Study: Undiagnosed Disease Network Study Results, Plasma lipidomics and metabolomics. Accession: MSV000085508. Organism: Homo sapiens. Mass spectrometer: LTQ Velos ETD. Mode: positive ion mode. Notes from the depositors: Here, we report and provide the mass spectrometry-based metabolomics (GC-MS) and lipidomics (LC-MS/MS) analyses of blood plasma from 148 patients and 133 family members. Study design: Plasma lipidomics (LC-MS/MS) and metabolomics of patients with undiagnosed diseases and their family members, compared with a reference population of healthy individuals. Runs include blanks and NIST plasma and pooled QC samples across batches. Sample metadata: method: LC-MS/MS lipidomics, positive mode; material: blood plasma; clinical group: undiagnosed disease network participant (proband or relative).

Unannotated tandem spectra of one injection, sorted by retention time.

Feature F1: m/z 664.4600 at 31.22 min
<pre>
664.4598; 11
647.5472; 13
629.5342; 6
608.3951; 59
607.3900; 5
552.3325; 100
551.3287; 23
496.2691; 59
495.2659; 26
440.2109; 3
439.2025; 2
395.2648; 5
377.2542; 2
</pre>

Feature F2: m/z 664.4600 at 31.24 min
<pre>
647.3728; 10
646.4213; 8
629.4247; 12
608.2885; 100
607.4763; 17
552.2170; 17
551.2833; 5
</pre>

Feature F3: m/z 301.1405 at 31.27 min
<pre>
283.9983; 19
283.1537; 62
273.1573; 10
265.1064; 34
255.2661; 9
245.1441; 100
243.2073; 21
240.2379; 91
213.1441; 14
199.1427; 8
197.0462; 8
191.2032; 11
187.0329; 5
173.1150; 5
167.1238; 15
165.0084; 27
163.9277; 18
155.0068; 6
151.0171; 11
123.0400; 13
111.0353; 14
99.1098; 11
</pre>

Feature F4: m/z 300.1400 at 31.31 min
<pre>
283.0956; 100
282.1125; 48
269.1194; 12
265.0861; 9
254.3031; 70
243.3048; 24
241.2919; 35
240.0671; 14
225.1681; 43
212.0644; 23
208.0509; 11
193.1527; 19
182.9275; 11
180.0350; 7
174.0677; 10
152.0308; 16
144.0904; 5
97.9153; 18
</pre>

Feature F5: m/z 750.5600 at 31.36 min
<pre>
733.5380; 42
732.6143; 100
731.9806; 41
715.3745; 25
714.6537; 14
704.2708; 20
693.2095; 15
692.4129; 84
691.4447; 55
690.4380; 71
687.8394; 13
687.2010; 13
665.9260; 14
665.2040; 98
663.4240; 44
662.3634; 15
636.3680; 13
626.7113; 13
615.0181; 19
614.1830; 44
602.2942; 13
576.2103; 20
562.4583; 14
550.3867; 14
430.4050; 13
416.1884; 25
364.1904; 18
357.1783; 13
</pre>

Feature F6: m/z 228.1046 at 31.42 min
<pre>
211.1540; 68
210.1251; 100
193.2197; 39
192.1383; 23
187.8998; 9
186.9151; 13
186.1662; 25
182.0786; 26
181.0645; 3
174.9853; 12
170.0418; 75
169.0714; 22
168.0905; 65
167.1194; 16
166.0973; 4
165.1809; 7
151.1706; 9
150.1090; 7
142.1846; 11
140.0544; 7
136.1168; 5
129.1051; 2
128.1681; 3
123.0564; 3
117.0323; 3
100.0474; 2
99.1343; 7
71.9811; 7
</pre>

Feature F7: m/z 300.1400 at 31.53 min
<pre>
283.2113; 100
282.2975; 94
266.3191; 35
250.1555; 12
240.2790; 14
216.2492; 38
199.0954; 32
186.0328; 5
168.0969; 10
153.0874; 13
114.0047; 8
97.1269; 9
</pre>

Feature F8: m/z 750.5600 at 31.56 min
<pre>
733.4849; 52
732.4556; 100
720.4278; 15
715.6961; 20
714.8342; 14
705.4606; 19
704.3369; 19
702.3469; 14
693.1116; 14
692.2074; 87
691.4474; 21
690.5079; 61
669.2924; 16
665.1718; 99
663.5593; 28
662.5511; 17
637.7751; 20
636.5501; 23
634.3526; 15
626.4777; 17
620.2468; 38
619.5840; 23
614.8015; 46
614.0140; 31
576.3495; 14
529.1732; 21
419.1393; 17
416.1710; 16
</pre>

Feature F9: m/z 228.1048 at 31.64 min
<pre>
211.7890; 15
211.1144; 69
210.1276; 100
209.1584; 19
192.1821; 98
187.0207; 24
186.0616; 9
182.2043; 34
175.1000; 9
171.1999; 9
169.9532; 53
168.9028; 35
167.9698; 63
167.0106; 20
166.1993; 8
158.0203; 15
156.2011; 12
150.0719; 12
142.0912; 6
140.0947; 6
135.0641; 6
132.9893; 6
127.9752; 8
112.9492; 11
110.1509; 16
100.1010; 11
85.9529; 10
82.9320; 11
</pre>

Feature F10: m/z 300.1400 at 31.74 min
<pre>
283.1113; 35
282.2596; 100
256.1603; 47
253.2601; 21
245.2108; 25
241.0635; 18
240.0597; 29
225.1766; 27
223.0905; 19
221.9226; 13
212.1503; 20
209.1967; 6
192.0952; 4
186.9570; 29
185.9637; 40
183.0538; 21
182.2209; 18
168.1290; 16
152.0205; 10
143.0894; 13
140.0557; 10
137.0191; 4
111.1481; 19
101.0157; 6
98.9978; 11
</pre>

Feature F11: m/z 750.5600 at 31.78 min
<pre>
741.4833; 29
733.5797; 72
732.6516; 94
731.9743; 26
730.0167; 19
723.6899; 19
715.5532; 26
693.1128; 15
692.3430; 100
691.3472; 33
690.2695; 86
676.4049; 21
666.1574; 19
665.3205; 42
664.5986; 26
663.4047; 33
662.4117; 25
637.3033; 15
626.5571; 14
615.0376; 31
614.2764; 34
607.8961; 14
607.0164; 13
535.1682; 13
416.2138; 13
379.1710; 14
344.1526; 18
309.0473; 19
</pre>

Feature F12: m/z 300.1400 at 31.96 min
<pre>
283.1580; 100
282.2853; 72
266.1496; 38
265.2831; 9
264.1492; 43
258.2628; 7
245.3006; 14
241.0406; 14
240.0849; 84
239.1769; 45
238.2505; 28
223.1520; 10
216.1096; 12
211.9394; 9
199.0782; 23
183.1760; 32
157.9771; 10
139.1269; 15
111.0578; 9
98.9911; 14
93.0881; 7
</pre>

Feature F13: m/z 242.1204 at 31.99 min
<pre>
225.0676; 47
224.2184; 60
223.1519; 6
214.1695; 10
212.0105; 3
207.0703; 2
206.1667; 3
205.1221; 3
200.0587; 31
197.0322; 4
196.1984; 15
195.1492; 4
194.0241; 3
186.0411; 3
184.1890; 8
183.0076; 20
181.9955; 100
169.1578; 13
166.1806; 8
142.0431; 8
140.0729; 5
137.1257; 6
128.8615; 5
126.1105; 5
110.1133; 3
105.9552; 3
97.9784; 18
97.1352; 3
</pre>

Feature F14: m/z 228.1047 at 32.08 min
<pre>
211.1443; 39
210.1451; 100
200.1916; 6
198.0261; 2
192.1406; 30
187.0032; 18
186.0326; 20
183.0551; 8
180.0097; 3
175.1213; 9
170.0972; 29
169.1776; 9
168.0659; 16
165.1794; 3
155.1229; 7
154.0989; 9
151.1683; 3
136.1001; 2
130.8509; 4
129.0988; 4
125.0638; 8
116.1435; 4
114.1337; 4
106.0909; 6
101.0912; 3
97.9850; 6
96.9965; 3
88.0890; 4
</pre>

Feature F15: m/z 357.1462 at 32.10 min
<pre>
340.1243; 21
339.2136; 100
325.1378; 12
321.1576; 20
313.2679; 16
311.1837; 23
298.2090; 10
297.1778; 34
296.2228; 13
283.1727; 83
269.0511; 16
265.1302; 54
253.1245; 11
251.1129; 15
247.1622; 11
225.0275; 14
222.9545; 11
208.9598; 65
196.9821; 31
191.1118; 10
183.0789; 19
180.9623; 24
177.0244; 11
151.0887; 11
137.0029; 30
125.0486; 15
122.9902; 17
113.0353; 20
</pre>

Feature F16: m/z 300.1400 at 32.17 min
<pre>
283.1238; 50
282.2828; 100
271.0276; 13
265.0625; 31
256.1321; 16
254.0991; 7
245.1806; 62
240.0979; 59
224.8416; 17
222.2702; 9
214.8830; 19
199.1990; 27
196.0654; 14
185.2231; 11
175.0977; 22
167.9306; 19
153.9795; 6
152.1404; 16
150.9293; 47
123.9845; 9
104.9143; 7
99.0206; 24
98.1254; 12
</pre>

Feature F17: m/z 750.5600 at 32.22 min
<pre>
733.5791; 58
732.6615; 100
731.8059; 40
718.1819; 14
714.9351; 36
714.0497; 20
704.4080; 20
697.8295; 14
693.3678; 19
692.4740; 91
691.2468; 41
690.1534; 82
674.5283; 17
669.5298; 20
668.3659; 21
665.3281; 53
663.4190; 37
648.6021; 17
629.6133; 14
615.2133; 25
614.2896; 30
607.3715; 14
605.5197; 15
577.5285; 15
576.5249; 20
492.7424; 15
476.3862; 19
467.3388; 17
</pre>

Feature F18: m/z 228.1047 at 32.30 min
<pre>
211.1307; 49
210.0875; 100
209.0976; 11
200.0695; 11
197.9406; 3
192.2136; 29
187.0246; 27
182.0653; 14
175.1823; 3
170.0459; 35
169.2180; 35
168.0857; 45
164.8451; 4
149.9779; 3
143.1571; 3
142.0103; 14
138.1437; 3
136.1196; 3
126.1709; 3
122.0927; 6
116.0450; 8
112.9878; 4
112.0917; 3
111.0134; 10
110.1117; 19
107.0698; 2
88.0831; 3
</pre>

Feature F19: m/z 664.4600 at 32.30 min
<pre>
664.4604; 12
647.5463; 11
629.5337; 6
608.3948; 60
607.3896; 6
552.3319; 100
551.3282; 25
496.2689; 61
495.2658; 22
440.2063; 4
439.2008; 3
395.2642; 4
</pre>

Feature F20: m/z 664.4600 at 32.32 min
<pre>
647.5046; 8
646.5722; 9
629.4689; 11
608.3903; 100
607.5150; 16
552.2986; 17
551.2888; 5
</pre>

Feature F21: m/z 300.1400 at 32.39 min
<pre>
283.2166; 100
272.0259; 16
271.1358; 13
258.2702; 24
256.8033; 24
254.9084; 58
254.2771; 37
245.2782; 15
242.2244; 49
241.0979; 31
240.1249; 24
226.2304; 20
225.0776; 5
182.0442; 17
153.1785; 8
124.9610; 25
124.1666; 5
114.1274; 15
113.0790; 12
110.1050; 22
</pre>

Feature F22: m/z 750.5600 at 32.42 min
<pre>
741.8264; 18
733.4448; 42
732.4792; 100
720.9993; 22
718.6592; 14
715.2601; 24
704.2770; 18
693.4608; 16
692.4528; 82
691.6238; 43
690.1815; 97
676.4892; 15
665.2729; 75
663.3312; 24
650.4804; 17
634.3210; 24
626.5388; 19
622.3149; 14
620.4399; 25
618.6843; 20
615.1270; 46
613.9208; 17
562.3766; 16
548.3623; 14
416.1802; 18
402.2093; 19
349.1383; 15
322.7337; 16
</pre>

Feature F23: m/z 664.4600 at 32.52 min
<pre>
664.4611; 10
647.5457; 12
629.5341; 7
608.3947; 56
607.3888; 6
552.3318; 100
551.3279; 22
496.2688; 59
495.2654; 25
440.2062; 3
395.2643; 6
377.2528; 2
</pre>

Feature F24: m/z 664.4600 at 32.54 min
<pre>
647.4104; 8
646.4969; 8
629.4385; 11
608.2953; 100
607.4107; 18
552.2330; 18
551.2643; 4
</pre>

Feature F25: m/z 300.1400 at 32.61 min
<pre>
283.1935; 100
282.1779; 53
273.2448; 7
264.0516; 26
258.1816; 20
256.1191; 17
245.0452; 41
241.1116; 4
239.9793; 32
207.9583; 13
195.1562; 7
170.1363; 7
167.9960; 13
157.9807; 3
138.9707; 16
113.0950; 8
96.1174; 6
</pre>

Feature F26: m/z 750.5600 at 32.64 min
<pre>
742.1804; 17
738.7783; 14
733.5497; 48
732.5682; 100
731.6468; 36
715.5606; 29
704.4838; 19
692.1957; 75
691.2845; 43
690.4597; 62
689.0818; 16
676.3819; 25
665.1900; 61
663.3058; 32
662.0659; 26
650.5935; 16
646.3892; 14
636.3544; 18
626.5173; 18
620.2083; 21
615.0394; 26
614.0593; 22
607.5301; 20
528.9462; 14
494.2266; 15
430.1194; 13
371.2268; 16
370.2068; 17
</pre>

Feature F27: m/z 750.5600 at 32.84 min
<pre>
741.4202; 11
733.4047; 99
732.5723; 100
731.7764; 38
720.5520; 18
715.4737; 20
714.2871; 24
693.3094; 13
692.2883; 68
691.3546; 23
690.3750; 42
689.6016; 19
665.8475; 16
665.0784; 50
663.4279; 46
658.9581; 19
646.3997; 24
633.8054; 13
620.4029; 14
618.7449; 12
615.1567; 11
614.0605; 32
605.3317; 15
591.3553; 20
576.3425; 12
562.3077; 18
490.3710; 14
358.1274; 12
</pre>

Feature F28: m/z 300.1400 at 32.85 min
<pre>
283.1874; 76
282.2740; 100
273.1283; 6
258.9438; 3
254.2406; 13
245.1697; 11
241.2134; 6
237.1379; 31
233.0733; 8
226.1424; 5
225.0143; 15
210.1895; 18
204.0234; 3
192.1297; 14
169.9109; 6
168.1018; 38
165.0703; 18
137.0513; 5
</pre>

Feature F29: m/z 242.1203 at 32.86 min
<pre>
225.8857; 7
225.1823; 22
224.1868; 99
223.1737; 12
214.2615; 10
206.1222; 17
200.0986; 6
199.1204; 12
197.9407; 3
197.2095; 8
195.2510; 7
189.1138; 5
185.0845; 4
184.0709; 21
182.9868; 25
181.9939; 100
170.2162; 4
169.1991; 36
165.0852; 7
154.9413; 3
154.0552; 7
144.0928; 7
138.0911; 6
126.0691; 4
123.9277; 3
121.0519; 3
98.0590; 24
81.0963; 3
</pre>

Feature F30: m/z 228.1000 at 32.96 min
<pre>
226.0481; 7
224.0140; 10
211.1085; 90
209.9758; 100
200.8218; 4
200.1659; 10
193.1867; 12
192.2079; 37
187.0391; 31
186.1102; 34
184.9777; 8
183.1083; 6
182.1154; 51
175.0477; 13
169.9985; 73
169.0977; 21
168.0210; 33
166.8835; 13
156.0673; 13
154.1256; 3
139.0231; 6
129.0386; 8
128.0994; 7
127.0572; 4
125.9482; 9
115.0947; 4
114.0746; 7
112.0782; 8
</pre>

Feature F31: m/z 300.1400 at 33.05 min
<pre>
300.1411; 51
282.2745; 100
272.3068; 12
266.3128; 10
259.0421; 7
238.1540; 12
211.2475; 5
199.0501; 5
189.1465; 12
173.9907; 15
109.1273; 12
84.0887; 3
</pre>

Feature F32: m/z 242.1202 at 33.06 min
<pre>
225.2318; 23
224.1532; 98
214.1318; 9
207.2522; 3
206.1479; 16
200.1050; 24
199.1078; 10
196.1503; 10
184.0833; 15
183.0211; 29
182.0837; 100
180.1844; 4
177.9500; 5
170.1111; 11
168.9592; 28
168.0822; 6
164.9566; 4
158.9791; 5
156.1372; 4
139.1372; 5
138.0792; 4
132.9893; 4
127.8887; 5
126.0115; 5
125.0202; 3
112.0443; 13
108.1138; 4
98.0476; 6
</pre>

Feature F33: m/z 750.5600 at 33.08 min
<pre>
733.4670; 51
732.4902; 85
731.6097; 29
715.6636; 29
714.5525; 21
707.6606; 16
704.3494; 19
693.2674; 43
692.3480; 100
691.3688; 43
690.4474; 56
687.9882; 15
676.4232; 16
673.7171; 14
666.0079; 21
665.2236; 99
663.4638; 45
662.2340; 23
626.5759; 16
620.3644; 17
614.9477; 49
614.0604; 46
592.2462; 23
563.7903; 15
562.5422; 15
462.2869; 19
335.8215; 17
321.1548; 15
</pre>

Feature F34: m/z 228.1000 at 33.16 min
<pre>
211.1680; 77
210.1949; 100
200.0171; 3
193.2412; 7
192.2297; 69
188.1151; 10
187.0189; 30
186.0582; 31
183.1725; 6
182.1578; 19
180.2203; 4
171.0343; 3
170.0893; 53
169.1611; 22
168.0223; 33
164.9854; 5
153.1852; 4
144.0444; 3
140.1462; 7
134.0377; 5
128.1411; 10
125.0106; 8
123.0312; 7
121.1319; 3
115.1076; 11
112.0811; 9
98.0991; 6
81.0856; 4
</pre>

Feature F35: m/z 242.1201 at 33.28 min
<pre>
225.1673; 29
224.1800; 100
214.2640; 14
210.2484; 8
208.9398; 3
205.2343; 3
200.0819; 16
198.1198; 6
194.1877; 3
183.1301; 21
182.1604; 72
180.1664; 4
170.0284; 4
169.1754; 11
168.1476; 3
159.0483; 4
156.0870; 3
153.1066; 15
142.1436; 8
127.1111; 3
126.0932; 4
123.1191; 3
110.0517; 3
109.1052; 3
105.0831; 3
101.1104; 4
98.1288; 8
80.9562; 3
</pre>

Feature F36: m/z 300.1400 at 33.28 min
<pre>
283.0782; 100
282.0858; 78
275.0016; 15
265.1532; 6
257.9309; 13
255.2578; 9
254.1826; 30
245.1858; 20
240.1587; 5
231.9294; 9
226.2641; 5
212.0965; 11
179.1097; 14
168.1680; 6
137.0609; 8
132.8795; 10
107.9386; 15
105.0092; 3
94.0201; 4
86.0260; 7
</pre>

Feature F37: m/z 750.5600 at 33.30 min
<pre>
741.5505; 10
733.4013; 35
732.4366; 75
723.6364; 17
715.6249; 22
714.2565; 13
708.6927; 14
707.6832; 14
693.3306; 18
692.4001; 100
691.4500; 25
690.4494; 68
689.4414; 12
676.4614; 25
665.1005; 52
663.3982; 31
648.5228; 19
626.5472; 15
615.1321; 13
613.9920; 36
491.2643; 15
430.2001; 13
413.9184; 10
403.2236; 13
385.2217; 11
383.2270; 14
331.2901; 15
313.0765; 12
</pre>

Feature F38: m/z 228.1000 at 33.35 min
<pre>
211.1099; 43
210.0784; 100
201.1029; 5
200.2026; 11
193.1078; 11
192.1053; 28
187.9554; 5
186.9937; 12
182.1544; 16
181.0451; 9
175.1366; 7
172.1566; 3
170.0500; 44
169.1665; 23
168.0242; 36
158.1166; 5
156.1178; 3
155.1577; 4
151.9579; 4
150.9630; 4
143.0724; 4
140.1386; 8
137.9907; 7
133.9910; 5
131.8612; 6
112.0826; 4
110.9990; 7
100.0687; 5
</pre>

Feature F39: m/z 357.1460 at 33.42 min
<pre>
340.1784; 11
339.1661; 100
325.1227; 12
321.1788; 13
313.1145; 8
312.1808; 10
311.2213; 19
299.0710; 8
297.0591; 40
283.1640; 57
269.1215; 26
267.1119; 16
265.3036; 40
253.0701; 8
247.2318; 7
245.1338; 11
237.0532; 9
225.1450; 12
223.0413; 16
220.7592; 8
211.2376; 8
209.0206; 58
197.0640; 23
180.9968; 13
137.0113; 28
122.8970; 19
114.9754; 9
112.9700; 13
</pre>

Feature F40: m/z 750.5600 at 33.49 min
<pre>
733.5302; 36
732.3754; 100
727.7017; 6
723.5607; 13
715.2985; 24
714.5217; 10
706.2358; 8
693.3259; 8
692.3823; 42
691.2761; 23
690.4012; 29
689.6041; 12
676.0556; 7
668.4738; 10
665.4102; 27
664.7015; 9
663.4485; 21
662.3232; 9
620.2192; 16
615.1903; 8
614.2345; 24
607.3558; 8
575.4522; 8
560.4359; 8
443.2017; 8
358.2738; 6
349.0481; 6
345.1664; 7
</pre>

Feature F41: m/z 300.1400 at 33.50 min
<pre>
283.1487; 38
282.2051; 100
272.1594; 38
258.1074; 30
245.1428; 46
238.1737; 10
211.9597; 19
210.1070; 6
208.0916; 34
169.2037; 36
159.1964; 10
151.9241; 7
106.0542; 9
</pre>

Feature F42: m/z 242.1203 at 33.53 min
<pre>
225.1136; 24
224.0977; 45
213.1354; 3
206.1917; 6
205.1107; 3
200.0291; 27
199.1740; 7
198.0156; 3
196.1493; 14
184.1282; 10
182.9370; 22
182.0353; 100
178.9916; 3
169.0565; 17
164.1591; 11
159.1155; 4
156.0829; 7
155.0408; 10
154.1433; 6
153.0812; 4
142.0995; 6
138.0732; 5
136.8534; 3
113.0687; 4
112.1071; 3
107.0641; 3
98.0299; 8
81.0332; 4
</pre>

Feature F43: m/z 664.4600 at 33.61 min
<pre>
664.4618; 10
647.5461; 12
629.5335; 6
608.3950; 59
607.3909; 6
552.3322; 100
551.3284; 24
496.2688; 59
495.2655; 25
440.2061; 4
439.2026; 2
395.2639; 4
377.2540; 2
</pre>

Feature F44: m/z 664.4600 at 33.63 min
<pre>
647.4567; 9
646.5781; 8
629.4470; 12
608.3393; 100
607.4023; 15
552.2737; 17
551.2828; 6
</pre>

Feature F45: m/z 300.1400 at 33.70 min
<pre>
284.0577; 10
283.2288; 100
282.2371; 6
258.2841; 7
256.2408; 14
254.2440; 13
244.9882; 9
241.9637; 23
240.0815; 66
237.9530; 6
230.2096; 26
212.2342; 12
184.9999; 3
184.0863; 5
171.0453; 9
157.1064; 6
150.9998; 16
137.1134; 2
126.9284; 2
101.0134; 3
98.9165; 4
84.0925; 3
</pre>

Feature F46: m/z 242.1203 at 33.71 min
<pre>
225.1069; 38
224.0575; 51
223.2202; 7
207.1179; 9
200.9587; 3
199.9852; 15
198.9948; 3
197.0378; 5
196.2239; 9
185.0786; 5
183.9820; 24
183.0352; 14
181.9304; 100
181.0187; 5
180.0981; 6
170.0768; 3
169.0683; 26
168.0506; 9
166.0411; 3
165.1115; 5
164.1345; 4
154.1469; 3
142.0705; 11
138.0261; 3
137.0704; 6
123.9954; 3
106.0268; 3
98.0640; 14
</pre>

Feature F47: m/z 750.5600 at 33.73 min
<pre>
741.8074; 11
733.4642; 54
732.4682; 100
720.6708; 13
715.5314; 20
714.4726; 11
692.4138; 72
691.2351; 12
690.2984; 42
676.4030; 13
668.0160; 11
665.1290; 55
663.7806; 13
662.2806; 10
635.3531; 9
629.5536; 9
626.7416; 12
620.3221; 10
615.1376; 25
614.1864; 17
602.2310; 10
562.4089; 11
546.2576; 13
535.1736; 11
506.0994; 20
453.2690; 10
418.4202; 12
416.1900; 17
</pre>

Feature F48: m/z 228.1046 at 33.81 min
<pre>
211.1702; 60
210.0110; 100
208.1840; 4
193.1962; 13
186.9510; 46
186.1387; 36
184.1754; 7
182.2370; 35
175.1997; 14
172.0660; 7
170.1372; 51
169.1822; 41
168.0622; 58
167.1095; 3
158.1851; 3
155.0494; 8
151.9263; 3
150.9527; 3
139.1174; 5
138.1127; 5
132.9891; 14
128.1658; 9
126.1617; 5
122.0869; 10
115.0770; 8
114.1353; 5
108.0377; 3
97.9697; 16
</pre>

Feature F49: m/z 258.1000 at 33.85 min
<pre>
241.2465; 100
240.1687; 81
239.2333; 8
230.1220; 8
224.2693; 3
223.0770; 5
222.2024; 8
216.1112; 6
213.0657; 12
212.1882; 5
200.1046; 7
199.1440; 2
198.1593; 17
197.1003; 8
183.0649; 3
181.0670; 6
177.1816; 3
169.0409; 4
157.9488; 9
153.1763; 3
149.1108; 6
139.0360; 7
130.0780; 2
123.9156; 2
123.1041; 3
121.9396; 2
99.0596; 2
81.9812; 6
</pre>

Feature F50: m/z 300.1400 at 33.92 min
<pre>
283.1355; 71
282.1665; 100
270.1541; 19
266.2546; 13
259.1112; 6
255.2755; 11
254.2063; 39
245.2207; 23
244.0438; 5
241.8921; 11
240.1740; 23
224.0318; 35
169.0380; 11
154.9991; 11
152.1334; 24
137.9759; 41
123.0348; 25
114.0190; 34
</pre>

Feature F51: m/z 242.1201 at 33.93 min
<pre>
225.0424; 32
224.0921; 60
207.1439; 4
206.1407; 9
200.0323; 33
196.0177; 23
194.9432; 8
192.1495; 4
185.0606; 6
184.1664; 17
183.0596; 36
182.0335; 100
169.1505; 29
168.1465; 9
156.9872; 5
152.1018; 6
150.0860; 5
142.0834; 4
138.8781; 7
138.0314; 4
135.1382; 12
128.1217; 4
123.0291; 5
122.1196; 3
112.1345; 3
98.0948; 7
85.0351; 3
74.1077; 4
</pre>
